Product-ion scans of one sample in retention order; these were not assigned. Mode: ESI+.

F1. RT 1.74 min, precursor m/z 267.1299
107.0892 : 322
116.8429 : 85
121.0619 : 312
156.0690 : 275
206.0899 : 303
207.0956 : 151
209.1088 : 118
216.1349 : 303
221.0136 : 213
233.0992 : 246
244.0199 : 204
250.0815 : 180
251.1893 : 251
267.1317 : 999

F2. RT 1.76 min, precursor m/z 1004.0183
206.1099 : 313
212.0541 : 388
373.0567 : 373
447.9035 : 313
478.5115 : 515
789.7859 : 320
820.8113 : 336
845.0100 : 343
845.3683 : 358
876.7678 : 336
889.9966 : 403
900.5126 : 350
928.7927 : 447
943.9882 : 999

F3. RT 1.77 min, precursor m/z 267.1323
85.1027 : 261
115.0747 : 310
148.1142 : 230
207.0671 : 254
237.9070 : 366
240.8535 : 236
243.0242 : 459
248.9166 : 223
249.1550 : 292
252.1701 : 273
267.1321 : 999

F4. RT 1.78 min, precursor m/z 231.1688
98.0988 : 271
107.0829 : 307
116.0705 : 271
155.1044 : 225
161.0981 : 210
163.0036 : 323
183.1079 : 287
185.1580 : 241
191.0085 : 200
195.9163 : 266
214.1368 : 236
231.1721 : 999

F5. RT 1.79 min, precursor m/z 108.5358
87.0039 : 999
90.9452 : 718
96.0072 : 971
98.0161 : 900

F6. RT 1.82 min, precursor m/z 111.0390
77.9989 : 162
87.0041 : 686
88.0220 : 441
90.0017 : 145
90.0809 : 179
96.0087 : 374
97.0310 : 514
99.0123 : 999
99.8987 : 151
100.0100 : 363

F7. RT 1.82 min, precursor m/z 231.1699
87.0967 : 380
96.0540 : 233
110.0720 : 165
115.0768 : 369
116.9697 : 324
132.1035 : 340
169.0639 : 403
185.1635 : 244
203.1722 : 250
213.1555 : 380
213.9253 : 318
219.0144 : 301
231.1703 : 999

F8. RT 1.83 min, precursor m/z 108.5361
87.0034 : 192
89.5064 : 166
90.9460 : 180
96.0096 : 192
98.4871 : 109
98.5121 : 999
98.6233 : 43
98.6489 : 106
98.6667 : 57
99.5315 : 143
102.3596 : 80
102.4662 : 92

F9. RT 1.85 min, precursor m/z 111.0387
74.9739 : 771
87.0007 : 911
96.0189 : 708
97.0262 : 847
99.0122 : 999

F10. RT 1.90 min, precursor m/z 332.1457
98.9829 : 291
141.0631 : 252
149.0598 : 999
149.0859 : 262
150.0584 : 271
173.9844 : 504
201.0864 : 344
250.0845 : 247
257.1537 : 335
276.1636 : 233
281.1378 : 228
282.1053 : 344
295.1269 : 325
296.1455 : 267

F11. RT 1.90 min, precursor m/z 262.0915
102.0540 : 999
110.0678 : 681
123.0384 : 757
174.0736 : 530
188.0692 : 515
198.1122 : 803
203.0815 : 727
220.0861 : 711
230.0679 : 969
230.1493 : 666
234.0136 : 727
241.0200 : 742
244.0922 : 803
247.1725 : 878

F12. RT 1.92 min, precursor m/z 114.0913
100.5476 : 164
114.0915 : 999

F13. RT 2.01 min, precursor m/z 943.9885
165.0531 : 150
295.0961 : 183
358.1307 : 202
380.1121 : 168
411.1130 : 157
416.2276 : 165
544.1241 : 187
596.0217 : 172
603.1870 : 168
679.7736 : 168
773.1529 : 382
860.0132 : 210
866.0517 : 374
943.9896 : 999

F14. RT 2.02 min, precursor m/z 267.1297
125.1287 : 95
144.0059 : 164
186.0355 : 114
188.1100 : 141
204.1054 : 92
216.9949 : 168
224.1220 : 236
227.2272 : 183
233.2933 : 23
244.8807 : 156
257.8490 : 313
264.8257 : 153
267.1289 : 999

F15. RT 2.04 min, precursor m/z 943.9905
224.8930 : 363
316.0896 : 388
381.0157 : 413
582.8942 : 421
638.2488 : 339
656.5586 : 528
727.0598 : 446
727.1456 : 396
766.2370 : 330
772.8821 : 471
811.0383 : 363
901.2339 : 363
940.8812 : 644
943.9951 : 999

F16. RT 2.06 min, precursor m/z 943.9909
204.0913 : 786
217.1004 : 999
267.1406 : 638
314.0960 : 900
328.0153 : 638
382.6512 : 900
388.1460 : 638
391.1085 : 704
475.1255 : 786
655.0469 : 638
729.5815 : 786
729.8661 : 638
746.3599 : 786
770.0720 : 704

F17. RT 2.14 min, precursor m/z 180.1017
92.0519 : 450
95.0862 : 477
98.9888 : 459
106.0384 : 378
116.9696 : 396
121.0673 : 999
122.0700 : 369
139.9790 : 90
149.1053 : 666
160.9769 : 387
161.0955 : 558
180.1040 : 504

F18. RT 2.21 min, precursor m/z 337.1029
99.0443 : 392
101.0625 : 569
106.0487 : 392
129.1003 : 323
155.0500 : 630
159.0759 : 369
201.1176 : 338
213.0859 : 407
257.2495 : 492
262.0736 : 377
264.1276 : 415
333.1224 : 492
335.1610 : 353
337.1065 : 999

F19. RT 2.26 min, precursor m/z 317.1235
136.0766 : 520
144.0800 : 553
159.1155 : 999
163.0367 : 520
167.0637 : 503
175.1507 : 545
179.0314 : 768
181.1202 : 495
209.0812 : 867
241.1251 : 537
281.1005 : 801
298.1674 : 578
298.1915 : 528
310.1906 : 652

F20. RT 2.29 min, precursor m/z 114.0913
113.9631 : 459
113.9854 : 298
114.0901 : 999
114.1298 : 136

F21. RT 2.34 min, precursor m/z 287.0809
86.0952 : 363
129.0995 : 381
130.0839 : 233
143.1152 : 225
151.1098 : 287
157.0982 : 222
177.0681 : 999
186.1359 : 251
207.1013 : 214
223.0010 : 214
233.1356 : 236
259.0764 : 265
285.2727 : 211
287.0802 : 781

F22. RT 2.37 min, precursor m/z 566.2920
101.0705 : 214
168.0754 : 193
216.1437 : 224
226.1528 : 200
239.8764 : 298
243.1387 : 224
291.1448 : 242
311.0103 : 224
321.2067 : 214
339.1431 : 217
403.2222 : 505
468.1704 : 196
560.7529 : 200
566.2910 : 999

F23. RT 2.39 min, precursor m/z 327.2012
76.9177 : 329
89.0569 : 799
133.0815 : 999
134.0905 : 239
149.0642 : 278
177.1101 : 359
183.0785 : 239
185.1609 : 320
237.0677 : 278
251.1862 : 260
274.1918 : 239
291.2400 : 295
309.2007 : 265
311.2069 : 248

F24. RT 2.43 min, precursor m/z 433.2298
132.1006 : 666
152.0471 : 731
181.0987 : 601
185.0580 : 620
237.1165 : 583
257.0803 : 611
263.9142 : 657
284.1198 : 860
302.1311 : 999
376.7053 : 555
393.1475 : 555
413.1632 : 574
414.1902 : 657
415.2103 : 592

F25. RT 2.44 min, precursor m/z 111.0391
87.0054 : 599
88.0241 : 999
91.0248 : 137
96.0092 : 624
99.0146 : 874
100.0339 : 749
102.0300 : 512
108.0148 : 799

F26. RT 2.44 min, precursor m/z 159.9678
97.0639 : 323
97.9689 : 485
113.9635 : 329
131.9687 : 233
135.9676 : 257
136.9545 : 263
141.0938 : 281
141.9641 : 353
144.1086 : 419
159.9687 : 999

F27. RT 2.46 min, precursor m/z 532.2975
112.9732 : 203
159.1110 : 222
175.0725 : 400
185.1644 : 222
205.1207 : 233
213.1573 : 389
215.0987 : 247
320.1411 : 233
323.1466 : 214
357.1649 : 229
383.2232 : 218
442.9277 : 222
485.2010 : 207
532.2950 : 999

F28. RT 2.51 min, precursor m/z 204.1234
95.0495 : 329
95.0923 : 490
123.0790 : 580
123.1113 : 464
126.0958 : 400
159.0986 : 239
160.0629 : 593
161.0629 : 342
163.1256 : 297
169.0811 : 367
187.0962 : 999
187.1180 : 271
188.0666 : 361
188.1054 : 277

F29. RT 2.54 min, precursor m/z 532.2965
97.0287 : 563
134.0804 : 504
173.1412 : 649
212.1062 : 572
214.1581 : 794
215.0929 : 666
221.1112 : 470
257.1060 : 538
307.1347 : 529
323.1587 : 580
443.2290 : 470
456.7651 : 512
516.2917 : 572
532.3016 : 999

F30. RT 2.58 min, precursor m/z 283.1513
137.1360 : 257
140.0802 : 335
165.0939 : 247
207.0125 : 310
207.0497 : 252
231.1395 : 281
246.0923 : 242
247.1378 : 276
248.7282 : 247
251.0874 : 606
263.1010 : 267
265.1394 : 621
267.1774 : 470
283.1520 : 999

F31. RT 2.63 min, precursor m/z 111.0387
74.9791 : 715
87.0030 : 693
97.0130 : 999
99.0185 : 863
111.0356 : 829

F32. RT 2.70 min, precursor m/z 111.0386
87.0029 : 999
88.0193 : 650
99.0154 : 754
100.0350 : 603
102.0361 : 500

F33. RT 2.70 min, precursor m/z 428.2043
104.1067 : 282
105.1132 : 240
184.0737 : 332
189.1094 : 253
193.0830 : 232
211.0941 : 286
227.1118 : 253
229.1523 : 282
304.0765 : 228
354.1132 : 232
362.6558 : 290
367.1709 : 232
413.2333 : 261
428.2036 : 999

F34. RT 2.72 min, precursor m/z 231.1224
114.0874 : 369
121.0597 : 352
129.0732 : 410
139.0470 : 401
142.0921 : 475
157.0789 : 377
157.0988 : 491
184.1694 : 549
188.0665 : 352
196.1307 : 418
197.0756 : 450
208.9680 : 500
213.1169 : 999
231.1195 : 843

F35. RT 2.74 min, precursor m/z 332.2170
86.0940 : 238
137.0636 : 488
149.0590 : 757
149.0859 : 246
161.1385 : 289
173.1293 : 624
192.0595 : 254
197.1174 : 246
201.1243 : 999
210.1218 : 238
241.1250 : 261
277.1165 : 539
317.1828 : 261
330.7103 : 297

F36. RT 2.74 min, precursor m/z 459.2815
89.0569 : 452
110.0741 : 301
133.0868 : 999
134.0866 : 547
159.0884 : 278
202.1026 : 283
221.1364 : 310
257.1537 : 310
271.1160 : 296
313.0435 : 292
325.1593 : 301
360.2256 : 283
368.1085 : 315
371.2186 : 461

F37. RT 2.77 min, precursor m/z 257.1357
97.1011 : 169
100.0776 : 172
127.0708 : 156
139.0703 : 165
147.0756 : 140
170.1227 : 159
175.1111 : 144
181.1361 : 165
205.1405 : 140
223.1405 : 162
239.1507 : 253
240.1289 : 187
241.1002 : 244
257.1350 : 999

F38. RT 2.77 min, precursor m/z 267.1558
129.0776 : 114
159.0772 : 145
187.0735 : 167
198.0870 : 88
204.0775 : 228
205.0813 : 88
206.0916 : 122
248.0891 : 85
248.1360 : 93
248.9979 : 88
249.1123 : 999
250.1119 : 161
251.1212 : 136
267.1566 : 374

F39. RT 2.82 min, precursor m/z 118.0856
102.0562 : 170
118.0854 : 999

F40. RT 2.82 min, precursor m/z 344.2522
94.0636 : 335
148.0562 : 340
160.1332 : 335
163.0764 : 545
165.0634 : 449
181.0496 : 999
183.1037 : 397
195.1115 : 494
211.0784 : 375
224.0681 : 437
225.0853 : 335
251.1672 : 358
273.9614 : 352
326.0166 : 607

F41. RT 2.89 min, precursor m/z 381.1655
89.0593 : 219
97.1090 : 286
121.0378 : 239
140.0708 : 247
177.1081 : 306
199.1292 : 231
280.0988 : 231
293.2244 : 310
317.1863 : 251
335.1899 : 212
345.1450 : 517
346.1447 : 231
363.1541 : 443
381.1630 : 999

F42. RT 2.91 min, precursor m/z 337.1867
86.0978 : 329
99.0779 : 251
101.0565 : 246
109.1002 : 255
138.0933 : 251
156.1418 : 264
159.1186 : 251
166.0815 : 294
171.1122 : 368
199.1434 : 562
219.0527 : 333
278.1462 : 246
292.0514 : 251
337.1853 : 999

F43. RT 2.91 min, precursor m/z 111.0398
87.0095 : 458
96.0112 : 999
99.0126 : 153

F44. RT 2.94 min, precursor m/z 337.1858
93.0695 : 669
101.0606 : 536
113.0578 : 639
139.0529 : 793
139.1062 : 608
156.1411 : 536
166.0893 : 731
205.1010 : 700
232.0595 : 618
276.0615 : 536
310.0353 : 669
326.0815 : 608
327.0823 : 731
337.1888 : 999

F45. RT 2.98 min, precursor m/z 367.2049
86.0978 : 207
108.0790 : 204
123.0804 : 218
162.0989 : 221
173.1360 : 211
203.1072 : 200
212.9438 : 228
218.8704 : 218
236.1412 : 207
247.0634 : 204
267.1538 : 218
347.1489 : 207
349.2076 : 266
367.2094 : 999

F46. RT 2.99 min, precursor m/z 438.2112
107.0831 : 228
181.0454 : 369
202.9005 : 228
221.1497 : 220
247.0665 : 247
249.1112 : 999
250.1099 : 243
261.1059 : 220
267.1178 : 376
283.1583 : 228
381.1985 : 388
387.0895 : 235
418.1649 : 281
423.1963 : 239

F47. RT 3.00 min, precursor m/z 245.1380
81.0713 : 327
120.0427 : 411
127.1113 : 366
175.1139 : 287
183.1000 : 379
185.1014 : 359
200.1208 : 353
208.9537 : 340
211.1326 : 464
212.0686 : 464
227.0447 : 333
227.1166 : 307
229.1042 : 313
245.1419 : 999

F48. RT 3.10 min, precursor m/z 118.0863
99.9605 : 109
118.0855 : 999

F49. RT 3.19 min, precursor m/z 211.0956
95.0863 : 123
105.0317 : 132
109.0649 : 111
125.0977 : 162
126.0556 : 104
135.1090 : 104
142.0897 : 157
149.0577 : 229
151.0366 : 95
167.0744 : 90
192.1009 : 88
193.1604 : 90
195.1254 : 113
211.0936 : 999

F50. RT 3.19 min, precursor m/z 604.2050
185.0446 : 536
197.0896 : 520
227.0618 : 568
245.0675 : 707
248.1237 : 512
263.0802 : 958
297.1009 : 520
331.1228 : 512
415.1652 : 715
442.1553 : 853
454.1178 : 544
524.7684 : 568
540.0562 : 544
604.2076 : 999

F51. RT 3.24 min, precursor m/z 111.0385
87.0034 : 999
96.0073 : 453
102.0341 : 627

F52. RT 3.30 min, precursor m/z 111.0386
93.0464 : 535
96.0083 : 619
99.0135 : 809
100.0359 : 714
100.0876 : 476
102.0341 : 999
105.0154 : 999
111.0377 : 428

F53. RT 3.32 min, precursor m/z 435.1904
107.0486 : 238
121.0397 : 195
121.0654 : 49
133.0646 : 174
139.0489 : 414
141.0584 : 47
167.0667 : 52
195.1103 : 52
236.1503 : 57
319.0940 : 48
335.2228 : 54
355.1315 : 62
363.1179 : 55
435.1898 : 999

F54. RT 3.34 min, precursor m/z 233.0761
95.0475 : 148
139.1080 : 206
142.9441 : 185
148.1142 : 267
196.0945 : 350
205.0980 : 218
213.9196 : 33
217.1151 : 140
233.0792 : 999

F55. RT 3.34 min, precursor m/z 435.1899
107.0490 : 258
108.0500 : 56
121.0374 : 131
133.0663 : 94
139.0489 : 306
157.0964 : 54
181.0533 : 47
183.0973 : 48
335.0954 : 49
368.1124 : 50
417.2505 : 48
433.0056 : 54
433.2373 : 49
435.1916 : 999

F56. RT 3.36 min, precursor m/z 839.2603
151.0418 : 432
169.0595 : 233
181.0476 : 999
303.0755 : 237
309.1376 : 274
310.1731 : 222
313.0975 : 240
360.1389 : 218
405.1455 : 240
415.1336 : 214
451.2881 : 222
456.1237 : 222
497.1357 : 229
810.7558 : 222

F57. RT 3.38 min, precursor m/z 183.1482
97.9689 : 447
100.0757 : 310
124.9910 : 182
125.0376 : 329
131.9710 : 224
140.9545 : 283
141.9594 : 260
153.9578 : 251
154.8198 : 228
155.0004 : 237
156.1413 : 858
159.9653 : 201
164.1248 : 210
183.1463 : 999

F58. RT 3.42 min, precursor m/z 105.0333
95.0456 : 279
105.0341 : 999

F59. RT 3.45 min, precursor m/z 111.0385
82.0767 : 788
88.0199 : 732
96.0132 : 746
97.0072 : 647
99.0105 : 999
100.0400 : 844
106.9823 : 84
111.0419 : 816

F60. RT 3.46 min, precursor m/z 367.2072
123.0738 : 228
123.1179 : 197
133.0994 : 216
173.1438 : 220
267.1765 : 197
279.0852 : 235
279.1549 : 270
291.1620 : 201
294.1035 : 201
300.9682 : 235
314.1349 : 220
331.2076 : 281
365.2044 : 243
367.2074 : 999

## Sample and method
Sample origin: Homo sapiens
Mass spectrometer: maXis
Time: week 9
Method: C18 positive ESI, maXis Q-TOF
Material: skin swab, Foot
Treatment: personal products resumed
Clinical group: healthy
Dataset: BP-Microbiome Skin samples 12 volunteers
